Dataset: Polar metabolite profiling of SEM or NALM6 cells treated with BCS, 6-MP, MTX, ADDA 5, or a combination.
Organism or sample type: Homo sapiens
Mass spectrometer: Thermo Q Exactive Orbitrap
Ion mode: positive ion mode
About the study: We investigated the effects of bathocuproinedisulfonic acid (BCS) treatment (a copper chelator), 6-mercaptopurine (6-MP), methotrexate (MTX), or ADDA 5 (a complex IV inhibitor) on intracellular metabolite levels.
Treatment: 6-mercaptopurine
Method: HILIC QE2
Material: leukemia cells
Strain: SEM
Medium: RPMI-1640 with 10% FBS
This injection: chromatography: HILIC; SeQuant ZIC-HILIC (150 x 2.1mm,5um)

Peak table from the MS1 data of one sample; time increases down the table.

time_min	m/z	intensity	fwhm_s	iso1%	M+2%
12.00	348.056	8.0e5	22	14	-
12.00	82.014	2.6e5	16	-	-
12.00	277.103	2.2e5	16	-	-
12.00	706.082	1.6e5	42	-	-
12.00	156.991	1.5e5	13	-	-
12.03	617.822	2.3e5	31	68	-
12.03	203.150	1.7e5	13	-	-
12.05	126.055	1.5e6	36	6	-
12.05	618.072	2.2e5	13	-	-
12.05	590.089	1.6e5	15	-	-
12.08	388.048	8.2e5	16	15	-
12.08	344.059	3.1e5	19	-	-
12.10	144.066	1.3e6	39	-	-
12.10	467.114	1.7e5	77	-	-
12.13	115.039	2.6e5	31	-	-
12.13	475.083	2.6e5	43	24	-
12.15	245.077	2.7e5	13	-	-
12.18	263.087	3.3e5	15	-	-
12.18	249.072	2.7e5	13	-	-
12.25	617.947	2.4e5	52	-	-
12.28	547.972	1.4e6	16	25	14
12.28	74.096	8.6e5	268	-	-
12.28	506.960	3.9e5	33	-	-
12.28	523.972	3.4e5	15	-	-
12.28	716.982	2.6e5	15	-	-
12.28	320.108	1.8e5	14	-	-
12.28	119.090	1.8e5	483	-	-
12.30	444.031	4.4e5	36	13	-
12.33	613.125	7.2e5	21	29	7
12.33	97.029	1.8e5	21	-	-
12.35	389.032	1.6e5	20	-	-
12.38	320.061	9.6e5	15	11	-
12.38	384.077	5.4e5	36	13	-
12.38	417.969	2.5e5	17	-	-
12.40	176.995	3.9e5	15	-	-
12.40	292.982	2.7e5	15	-	-
12.40	245.040	2.7e5	14	-	-
12.40	310.008	2.4e5	15	-	-
12.40	305.061	2.3e5	12	-	-
12.40	314.964	1.8e5	15	-	-
12.45	215.016	2.4e5	17	-	-
12.50	363.066	1.7e6	14	12	3
12.50	337.076	2.4e5	110	-	-
12.50	396.077	2.1e5	36	-	-
12.50	606.084	1.9e5	14	-	-
12.53	362.082	5.7e5	14	12	-
12.53	153.023	5.1e5	14	-	-
12.55	365.031	5.0e5	15	12	-
12.55	621.318	1.9e5	30	-	-
12.58	461.103	2.8e5	18	22	-
12.58	387.013	1.7e5	15	-	-
12.58	546.988	1.6e5	18	-	-
12.60	505.960	8.0e5	18	-	-
12.65	383.022	2.9e5	17	14	-
12.68	361.040	6.1e5	18	-	-
12.68	710.363	2.0e5	45	-	-
12.68	378.066	1.9e5	30	-	-
12.68	335.072	1.7e5	15	-	-
12.70	621.443	2.0e5	35	-	-
12.73	263.087	5.5e5	12	9	-
12.73	168.034	5.2e5	15	-	-
12.73	402.024	4.0e5	15	15	13
12.73	248.040	2.7e5	15	-	-
12.75	306.093	1.1e6	12	12	-
12.75	328.075	6.7e5	12	11	-
12.75	993.506	1.7e5	30	-	-
12.78	710.077	4.1e5	38	-	-
12.78	403.061	2.3e5	14	-	-
12.78	827.922	2.1e5	24	127	-
12.78	392.082	2.0e5	17	-	-
12.78	189.160	1.8e5	20	-	-
12.80	319.066	4.6e5	106	-	-
12.80	709.934	4.0e5	44	-	-
12.80	828.089	2.9e5	29	80	-
12.80	993.707	1.8e5	23	-	-
12.80	369.249	1.6e5	24	-	-
12.83	710.220	3.1e5	45	-	-
12.85	243.965	3.9e5	17	-	-
12.85	709.790	3.3e5	50	-	-
12.85	507.110	1.6e5	36	-	-
12.88	407.043	6.4e5	18	17	-
12.88	402.087	5.9e5	17	16	-
12.88	359.058	4.3e5	54	-	-
12.88	424.101	3.2e5	12	17	-
12.88	485.053	2.8e5	18	21	-
12.90	480.098	4.4e5	18	20	-
12.90	463.071	2.5e5	21	24	-
12.93	333.093	7.0e5	15	12	-
12.93	321.045	2.6e5	26	-	-
12.93	398.092	2.2e5	74	-	-
13.01	334.077	7.4e5	15	11	-
13.01	406.059	2.5e5	56	-	-
13.06	536.007	1.7e5	26	29	-
13.08	133.097	5.4e5	20	-	-
13.08	116.071	4.3e5	21	-	-
13.18	339.055	1.8e5	17	-	-
13.26	523.998	1.2e6	18	14	4
13.28	345.045	1.6e6	17	15	-
13.28	545.965	4.3e5	18	24	-
13.28	327.034	3.4e5	15	14	-
